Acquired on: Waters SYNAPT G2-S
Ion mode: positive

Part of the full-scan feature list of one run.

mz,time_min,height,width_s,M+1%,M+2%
320.865,9.85,4.0e2,43,-,-
533.220,9.85,3.9e2,112,-,-
384.748,9.85,3.8e2,23,-,-
504.751,9.85,3.3e2,23,-,-
556.773,9.85,3.3e2,28,-,-
174.103,9.85,3.1e2,88,-,-
393.300,9.85,3.0e2,33,-,-
209.127,9.85,2.6e2,32,-,-
187.146,9.85,2.4e2,48,-,-
361.147,9.93,1.5e3,243,-,-
405.173,9.93,1.0e3,120,-,-
224.030,9.93,8.4e2,100,-,-
215.089,9.93,6.7e2,104,-,-
252.877,9.93,6.2e2,73,-,-
465.172,9.93,5.1e2,69,-,-
437.295,9.93,4.4e2,23,-,-
430.916,9.93,4.3e2,40,-,-
304.301,9.93,4.1e2,43,-,-
399.249,9.93,4.0e2,56,-,-
349.270,9.93,3.5e2,25,-,-
163.124,9.93,3.4e2,84,-,-
167.094,9.93,3.3e2,40,-,-
313.164,9.93,3.1e2,56,-,-
150.977,9.93,2.9e2,79,-,-
160.097,9.93,2.6e2,88,-,-
251.127,9.93,2.6e2,52,-,-
368.777,9.99,6.7e2,48,-,-
232.897,9.99,6.4e2,215,-,-
336.837,9.99,5.4e2,97,-,-
174.083,9.99,4.2e2,143,-,-
285.132,9.99,4.0e2,152,-,-
294.938,9.99,3.7e2,108,-,-
191.117,9.99,3.3e2,33,-,-
289.066,9.99,3.0e2,28,-,-
342.852,9.99,2.9e2,31,-,-
201.074,10.05,1.1e3,140,-,-
333.152,10.05,4.8e2,100,-,-
274.098,10.05,4.0e2,73,-,-
352.898,10.05,3.5e2,88,-,-
165.049,10.05,3.1e2,40,-,-
395.236,10.05,2.6e2,40,-,-
565.233,10.05,2.5e2,48,-,-
181.109,10.05,2.0e2,40,-,-
271.188,10.12,6.3e2,148,-,-
167.082,10.12,6.0e2,28,-,-
165.103,10.12,4.3e2,247,-,-
218.834,10.12,3.7e2,36,-,-
178.123,10.12,3.7e2,163,-,-
274.171,10.12,3.6e2,44,-,-
350.253,10.12,3.3e2,40,-,-
376.259,10.12,3.2e2,53,-,-
127.087,10.12,2.5e2,41,-,-
360.362,10.12,2.3e2,23,-,-
235.131,10.12,2.1e2,24,-,-
105.954,10.18,1.4e3,48,-,-
230.249,10.18,6.8e2,137,-,-
240.004,10.18,4.3e2,84,-,-
401.140,10.18,4.0e2,59,-,-
206.877,10.18,3.3e2,44,-,-
174.091,10.18,3.2e2,48,-,-
593.219,10.18,3.0e2,71,-,-
529.369,10.18,2.9e2,28,-,-
420.797,10.18,2.4e2,44,-,-
200.184,10.18,2.4e2,48,-,-
175.132,10.26,5.3e2,73,-,-
139.087,10.26,4.0e2,44,-,-
598.841,10.26,3.8e2,24,-,-
549.194,10.26,3.3e2,61,-,-
682.787,10.26,2.9e2,56,-,-
414.214,10.26,2.4e2,49,-,-
377.176,10.26,2.4e2,31,-,-
609.257,10.26,2.3e2,43,-,-
383.314,10.32,2.2e3,13,-,-
257.136,10.32,1.1e3,235,-,-
339.287,10.32,9.1e2,16,-,-
280.096,10.32,6.9e2,52,-,-
303.104,10.32,5.0e2,84,-,-
172.153,10.32,3.5e2,101,-,-
313.235,10.32,3.4e2,88,-,-
438.855,10.32,3.1e2,20,-,-
241.105,10.32,3.1e2,24,-,-
113.071,10.32,2.6e2,52,-,-
637.244,10.32,2.6e2,68,-,-
171.064,10.32,2.6e2,39,-,-
218.131,10.32,2.2e2,28,-,-
520.818,10.32,2.1e2,28,-,-
361.245,10.32,2.0e2,36,-,-
273.167,10.40,2.1e3,235,-,-
382.316,10.40,7.1e2,151,-,-
260.897,10.40,4.7e2,28,-,-
153.103,10.40,4.4e2,39,-,-
347.132,10.40,4.3e2,99,-,-
259.153,10.40,4.3e2,56,-,-
157.085,10.40,4.0e2,147,-,-
386.843,10.40,2.8e2,64,-,-
164.144,10.40,2.7e2,103,-,-
204.113,10.40,2.6e2,49,-,-
231.085,10.40,2.2e2,20,-,-
766.763,10.40,2.0e2,31,-,-
229.069,10.45,5.2e2,80,-,-
220.114,10.45,3.9e2,64,-,-
498.900,10.45,3.7e2,120,-,-
249.049,10.45,3.4e2,33,-,-
258.279,10.45,3.2e2,48,-,-
259.095,10.45,2.9e2,87,-,-
152.062,10.45,2.3e2,72,-,-
149.108,10.51,5.0e2,72,-,-
204.124,10.51,3.2e2,143,-,-
135.003,10.51,3.2e2,99,-,-
352.102,10.51,3.1e2,187,-,-
126.067,10.51,2.4e2,100,-,-
334.099,10.51,1.6e2,23,-,-
666.822,10.59,4.8e2,64,-,-
247.167,10.59,4.7e2,59,-,-
303.105,10.59,4.4e2,100,-,-
179.119,10.59,3.9e2,36,-,-
126.111,10.59,3.3e2,128,-,-
203.129,10.59,3.2e2,144,-,-
250.870,10.59,2.9e2,88,-,-
370.868,10.59,2.8e2,28,-,-
284.825,10.59,2.7e2,48,-,-
192.138,10.59,2.2e2,67,-,-
179.064,10.65,1.3e3,243,-,-
139.099,10.65,5.8e2,44,-,-
336.841,10.65,3.1e2,36,-,-
126.079,10.65,2.9e2,80,-,-
143.960,10.65,2.6e2,56,-,-
199.094,10.65,2.5e2,51,-,-
197.129,10.65,2.2e2,36,-,-
270.977,10.65,1.5e2,23,-,-
229.105,10.72,4.8e2,77,-,-
182.191,10.72,3.7e2,33,-,-
368.425,10.72,3.2e2,51,-,-
181.096,10.72,2.7e2,190,-,-
262.112,10.72,2.2e2,44,-,-
158.097,10.78,9.5e2,92,-,-
176.119,10.78,7.3e2,159,-,-
289.126,10.78,6.3e2,200,-,-
130.066,10.78,3.8e2,115,-,-
566.888,10.78,3.7e2,100,-,-
202.135,10.78,3.7e2,56,-,-
150.128,10.78,3.5e2,131,-,-
350.254,10.78,2.7e2,28,-,-
377.179,10.78,2.4e2,64,-,-
383.320,10.78,1.7e2,23,-,-
174.128,10.86,1.1e3,240,-,-
639.216,10.86,1.1e3,15,-,-
118.087,10.86,5.4e2,80,-,-
231.122,10.86,4.5e2,163,-,-
165.139,10.86,3.7e2,123,-,-
190.110,10.86,3.5e2,36,-,-
172.113,10.86,2.8e2,44,-,-
138.092,10.86,2.8e2,100,-,-
262.180,10.86,2.5e2,23,-,-
282.281,10.86,2.3e2,36,-,-
220.112,10.92,4.5e2,39,-,-
245.136,10.92,3.4e2,87,-,-
520.821,10.92,2.9e2,48,-,-
177.140,10.92,2.3e2,64,-,-
168.139,10.92,2.0e2,44,-,-
333.334,10.92,1.7e2,23,-,-
441.297,10.97,1.8e3,20,35,-
342.859,10.97,4.5e2,71,-,-
285.205,10.97,4.1e2,64,-,-
167.091,10.97,3.3e2,67,-,-
329.229,10.97,2.9e2,28,-,-
118.066,10.97,2.9e2,107,-,-
155.155,10.97,2.8e2,87,-,-
786.825,10.97,2.6e2,24,-,-
156.080,10.97,2.5e2,56,-,-
457.271,11.05,2.5e3,20,25,-
557.093,11.05,5.5e2,156,-,-
187.095,11.05,5.0e2,92,-,-
190.135,11.05,3.9e2,136,-,-
435.165,11.05,2.4e2,47,-,-
178.160,11.05,2.4e2,79,-,-
207.126,11.05,2.3e2,75,-,-
122.072,11.05,2.2e2,64,-,-
342.863,11.11,4.3e2,75,-,-
249.050,11.11,3.5e2,33,-,-
614.803,11.11,3.3e2,44,-,-
417.118,11.11,3.1e2,56,-,-
166.135,11.11,2.8e2,84,-,-
221.164,11.11,2.5e2,60,-,-
317.049,11.11,2.3e2,39,-,-
352.812,11.11,1.9e2,28,-,-
148.113,11.19,6.7e2,231,-,-
151.123,11.19,5.6e2,60,-,-
834.741,11.19,3.5e2,155,-,-
366.241,11.19,3.2e2,183,-,-
227.129,11.19,3.2e2,36,-,-
179.129,11.19,3.1e2,31,-,-
355.286,11.19,2.5e2,31,-,-
172.099,11.19,2.4e2,56,-,-
302.078,11.19,2.2e2,59,-,-
360.362,11.19,2.2e2,60,-,-
454.830,11.19,1.8e2,35,-,-
121.077,11.24,3.3e2,111,-,-
305.100,11.24,1.8e2,36,-,-
261.131,11.32,8.9e2,248,-,-
318.124,11.32,4.9e2,39,-,-
766.761,11.32,4.4e2,23,-,-
260.895,11.32,3.8e2,28,-,-
100.077,11.32,3.4e2,80,-,-
245.139,11.32,3.2e2,47,-,-
233.075,11.32,3.0e2,24,-,-
373.221,11.32,2.7e2,62,-,-
421.234,11.32,2.2e2,75,-,-
609.258,11.32,2.0e2,36,-,-
139.087,11.38,6.3e2,83,-,-
144.082,11.38,6.0e2,39,-,-
286.951,11.38,2.2e2,83,-,-
448.887,11.38,1.9e2,56,-,-
139.124,11.44,6.6e2,235,-,-
141.103,11.44,3.1e2,92,-,-
533.221,11.44,2.9e2,95,-,-
612.181,11.44,2.9e2,52,-,-
188.130,11.44,2.7e2,39,-,-
204.112,11.44,2.3e2,35,-,-
174.090,11.44,2.2e2,67,-,-
327.383,11.44,1.8e2,31,-,-
824.718,11.44,1.5e2,44,-,-
315.178,11.52,8.3e2,187,-,-
384.845,11.52,4.8e2,118,-,-
740.755,11.52,2.1e2,23,-,-
370.871,11.52,1.6e2,16,-,-
792.767,11.52,1.6e2,56,-,-
682.791,11.57,6.3e2,67,-,-
136.113,11.57,6.0e2,156,-,-
582.857,11.57,3.8e2,31,-,-
180.114,11.57,3.7e2,111,-,-
216.924,11.57,3.0e2,83,-,-
750.768,11.57,3.0e2,36,-,-
550.627,11.57,2.9e2,16,-,-
425.133,11.57,2.7e2,36,-,-
485.302,11.65,5.4e2,28,-,-
157.082,11.65,3.5e2,28,-,-
189.052,11.65,2.9e2,52,-,-
166.951,11.65,2.7e2,56,-,-
140.083,11.65,1.9e2,39,-,-
391.158,11.65,1.4e2,47,-,-
273.095,11.71,2.2e3,251,-,-
357.147,11.71,1.1e3,41,31,-
150.103,11.71,8.3e2,235,-,-
201.110,11.71,4.2e2,71,-,-
132.079,11.71,3.8e2,108,-,-
232.170,11.71,3.1e2,115,-,-
818.781,11.71,2.9e2,21,-,-
217.132,11.71,2.2e2,56,-,-
373.120,11.79,1.1e3,44,26,-
779.148,11.79,9.4e2,28,61,73
301.163,11.79,8.1e2,143,-,-
194.129,11.79,3.5e2,79,-,-
505.168,11.79,3.2e2,119,-,-
759.221,11.79,3.1e2,23,-,-
259.149,11.79,2.9e2,28,-,-
509.196,11.79,2.6e2,32,-,-
168.139,11.79,2.5e2,49,-,-
355.152,11.79,2.5e2,23,-,-
163.087,11.79,2.0e2,52,-,-
387.102,11.79,1.7e2,31,-,-
734.801,11.84,4.5e2,20,-,-
782.729,11.84,4.0e2,59,-,-
758.221,11.84,3.6e2,20,-,-
297.241,11.84,3.3e2,56,-,-
441.109,11.84,2.5e2,39,-,-
184.112,11.84,2.2e2,28,-,-
677.449,11.84,1.9e2,20,-,-
177.103,11.90,2.9e2,41,-,-
273.132,11.90,2.3e2,56,-,-
672.763,11.90,1.9e2,20,-,-
220.110,11.98,4.8e2,36,-,-
240.004,11.98,3.3e2,103,-,-
287.147,11.98,3.1e2,155,-,-
834.756,11.98,3.0e2,31,-,-
341.264,11.98,2.9e2,52,-,-
244.122,11.98,2.4e2,36,-,-
454.830,11.98,2.2e2,28,-,-
421.147,12.04,9.4e2,98,-,-
162.103,12.04,9.1e2,128,-,-
389.094,12.04,5.8e2,52,-,-
130.066,12.04,4.8e2,136,-,-
150.978,12.04,3.8e2,111,-,-
166.122,12.04,3.7e2,20,-,-
464.860,12.04,3.4e2,124,-,-
553.225,12.04,2.5e2,92,-,-
156.081,12.04,2.5e2,28,-,-
768.754,12.04,2.4e2,24,-,-
178.134,12.11,4.5e2,211,-,-
304.300,12.11,3.6e2,116,-,-
245.116,12.11,3.3e2,51,-,-
836.742,12.11,2.7e2,20,-,-
313.159,12.11,2.4e2,28,-,-
266.843,12.11,2.3e2,111,-,-
241.105,12.11,1.7e2,51,-,-
214.113,12.11,1.5e2,24,-,-
123.092,12.17,1.5e3,231,-,-
333.095,12.17,1.3e3,228,-,-
218.109,12.17,6.1e2,128,-,-
494.809,12.17,5.7e2,87,-,-
347.130,12.17,3.1e2,64,-,-
289.154,12.17,2.8e2,47,-,-
133.086,12.17,2.4e2,32,-,-
140.070,12.17,2.0e2,32,-,-
395.876,12.17,1.8e2,56,-,-
632.781,12.17,1.7e2,28,116,-
233.079,12.25,7.5e2,251,-,-
289.123,12.25,7.0e2,43,-,-
154.098,12.25,2.8e2,72,-,-
435.173,12.25,2.6e2,28,-,-
786.824,12.25,2.4e2,24,-,-
267.099,12.25,2.0e2,39,-,-
377.176,12.31,3.4e2,20,-,-
164.095,12.31,2.9e2,44,-,-
414.217,12.31,2.8e2,48,-,-
172.153,12.31,2.4e2,64,-,-
199.095,12.31,2.2e2,83,-,-
208.111,12.31,1.8e2,41,-,-
831.672,12.31,1.5e2,36,-,-
761.567,12.36,4.8e2,28,-,-
227.126,12.36,4.4e2,100,-,-
190.109,12.36,3.4e2,75,-,-
343.174,12.36,3.1e2,59,-,-
152.108,12.36,2.6e2,75,-,-
305.098,12.36,2.4e2,39,-,-
255.977,12.36,2.2e2,36,-,-
121.040,12.36,1.7e2,64,-,-
219.125,12.36,1.6e2,64,-,-
243.121,12.44,8.5e2,147,-,-
762.576,12.44,4.3e2,28,-,-
297.238,12.44,2.8e2,44,-,-
166.951,12.44,2.8e2,60,-,-
259.080,12.44,2.2e2,47,-,-
167.118,12.50,4.2e2,76,-,-
135.092,12.50,3.9e2,251,-,-
787.582,12.50,3.8e2,59,-,-
202.134,12.50,3.0e2,48,-,-
221.163,12.50,3.0e2,31,-,-
705.129,12.50,2.6e2,44,-,-
203.131,12.50,2.5e2,56,-,-
251.047,12.50,2.3e2,56,-,-
550.625,12.50,2.1e2,31,-,-
470.805,12.50,1.9e2,56,-,-
113.071,12.50,1.7e2,41,-,-
522.817,12.50,1.4e2,28,-,-
220.113,12.58,5.1e2,52,-,-
126.111,12.58,3.2e2,31,-,-
262.180,12.58,3.0e2,60,-,-
430.390,12.58,2.9e2,49,-,-
100.076,12.58,2.4e2,63,-,-
274.098,12.58,2.4e2,96,-,-
154.100,12.58,2.4e2,20,-,-
175.125,12.58,2.2e2,52,-,-
761.578,12.58,2.2e2,28,-,-
831.686,12.58,2.2e2,28,-,-
401.142,12.58,2.1e2,44,-,-
152.119,12.63,7.0e2,218,-,-
354.285,12.63,5.8e2,235,-,-
396.877,12.63,3.9e2,39,-,-
329.192,12.63,3.5e2,167,-,-
350.268,12.63,2.9e2,59,-,-
681.272,12.63,2.6e2,90,-,-
188.117,12.63,2.4e2,52,-,-
121.077,12.63,2.4e2,39,-,-
313.163,12.63,2.0e2,52,-,-
313.234,12.63,1.9e2,36,-,-
200.120,12.63,1.9e2,52,-,-
375.214,12.71,2.0e3,240,21,-
382.320,12.71,6.2e2,31,-,-
164.119,12.71,6.0e2,52,-,-
153.114,12.71,4.4e2,61,-,-
155.155,12.71,3.5e2,63,-,-
566.886,12.71,2.4e2,35,-,-
126.087,12.71,2.4e2,43,-,-
138.103,12.77,1.3e3,228,-,-
137.108,12.77,1.0e3,240,-,-
271.152,12.77,8.2e2,240,-,-
153.103,12.77,4.0e2,92,-,-
452.834,12.77,3.9e2,115,-,-
104.072,12.77,3.3e2,56,-,-
445.164,12.77,2.9e2,51,-,-
172.113,12.77,2.9e2,61,-,-
164.107,12.77,2.5e2,88,-,-
588.806,12.77,2.0e2,79,-,-
792.765,12.77,1.4e2,43,-,-
122.097,12.83,1.2e3,220,-,-
144.082,12.83,5.4e2,56,-,-
415.154,12.83,4.6e2,24,-,-
297.241,12.83,3.8e2,28,-,-
802.803,12.83,3.7e2,44,-,-
430.244,12.83,3.6e2,36,-,-
134.097,12.83,2.9e2,210,-,-
114.092,12.83,2.5e2,48,-,-
150.091,12.83,2.2e2,60,-,-
155.118,12.83,2.0e2,48,-,-
798.706,12.83,1.7e2,20,-,-
125.108,12.91,2.1e3,231,-,-
149.108,12.91,5.2e2,100,-,-
318.123,12.91,5.1e2,31,-,-
226.158,12.91,3.9e2,45,-,-
